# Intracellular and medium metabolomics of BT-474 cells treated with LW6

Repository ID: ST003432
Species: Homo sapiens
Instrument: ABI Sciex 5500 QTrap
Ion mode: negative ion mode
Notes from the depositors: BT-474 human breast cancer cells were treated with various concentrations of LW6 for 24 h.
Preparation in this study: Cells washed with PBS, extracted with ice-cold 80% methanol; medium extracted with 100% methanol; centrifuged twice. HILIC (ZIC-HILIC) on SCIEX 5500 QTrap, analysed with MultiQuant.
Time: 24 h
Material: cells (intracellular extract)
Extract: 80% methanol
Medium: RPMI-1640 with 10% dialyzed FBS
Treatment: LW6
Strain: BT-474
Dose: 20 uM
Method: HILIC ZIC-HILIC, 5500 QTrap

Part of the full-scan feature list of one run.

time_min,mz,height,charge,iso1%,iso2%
5.94,78.960,8.5e3,-,-,-
5.94,78.960,1.5e3,-,-,-
6.03,78.960,4.2e3,-,-,-
6.07,78.960,3.2e4,-,-,-
6.07,408.011,3.9e3,-,-,-
6.12,272.900,4.8e5,-,-,-
6.12,78.960,6.7e4,-,-,-
6.14,78.960,1.6e4,-,-,-
6.14,408.011,7.5e3,-,-,-
6.17,78.960,5.4e4,-,-,-
6.19,408.011,2.6e4,-,-,-
6.22,88.040,1.5e6,-,-,-
6.24,78.960,9.6e4,-,-,-
6.24,87.009,4.8e4,-,-,-
6.24,120.012,2.7e4,-,-,-
6.24,78.960,2.0e4,-,-,-
6.31,408.011,6.2e4,-,-,-
6.33,88.040,5.0e6,-,-,-
6.33,78.960,1.8e5,-,-,-
6.33,408.011,6.9e4,-,-,-
6.40,102.056,1.2e7,-,-,-
6.40,128.035,5.9e6,-,-,-
6.40,88.040,3.9e6,-,-,-
6.42,408.011,4.8e4,-,-,-
6.47,79.957,7.9e6,-,-,-
6.47,78.960,5.0e4,-,-,-
6.53,408.011,7.3e3,-,-,-
6.55,78.960,1.7e4,-,-,-
6.60,88.040,4.8e6,-,-,-
6.60,115.004,1.4e6,-,-,-
6.63,88.040,5.1e6,-,-,-
6.66,115.004,1.4e6,-,-,-
6.68,78.960,4.9e3,-,-,-
6.68,408.011,2.8e3,-,-,-
6.70,78.960,4.6e3,-,-,-
6.75,74.007,3.6e3,-,-,-
6.81,78.960,5.0e3,-,-,-
6.86,99.009,3.7e4,-,-,-
6.86,120.012,1.9e4,-,-,-
6.89,73.033,3.4e5,-,-,-
6.94,78.960,3.1e3,-,-,-
7.01,88.040,3.4e5,-,-,-
7.01,78.960,4.0e3,-,-,-
7.12,78.960,7.5e3,-,-,-
7.15,78.960,5.7e3,-,-,-
7.24,78.960,3.5e3,-,-,-
7.24,408.011,2.5e3,-,-,-
7.28,78.960,4.8e3,-,-,-
7.46,115.004,8.1e6,-,-,-
7.46,71.014,3.2e6,-,-,-
7.46,71.014,8.4e5,-,-,-
7.63,408.011,3.6e3,-,-,-
7.91,87.009,8.3e3,-,-,-
7.91,408.011,6.3e3,-,-,-
7.91,426.020,4.3e3,-,-,-
7.91,78.960,2.6e3,-,-,-
7.99,408.011,2.6e3,-,-,-
8.06,408.011,1.1e3,-,-,-
8.50,408.011,6.1e2,-,-,-
8.71,173.009,7.5e5,-,-,-
8.73,111.009,7.1e6,-,-,-
12.86,156.078,1.2e5,-,-,-
12.89,131.083,1.9e6,-,-,-
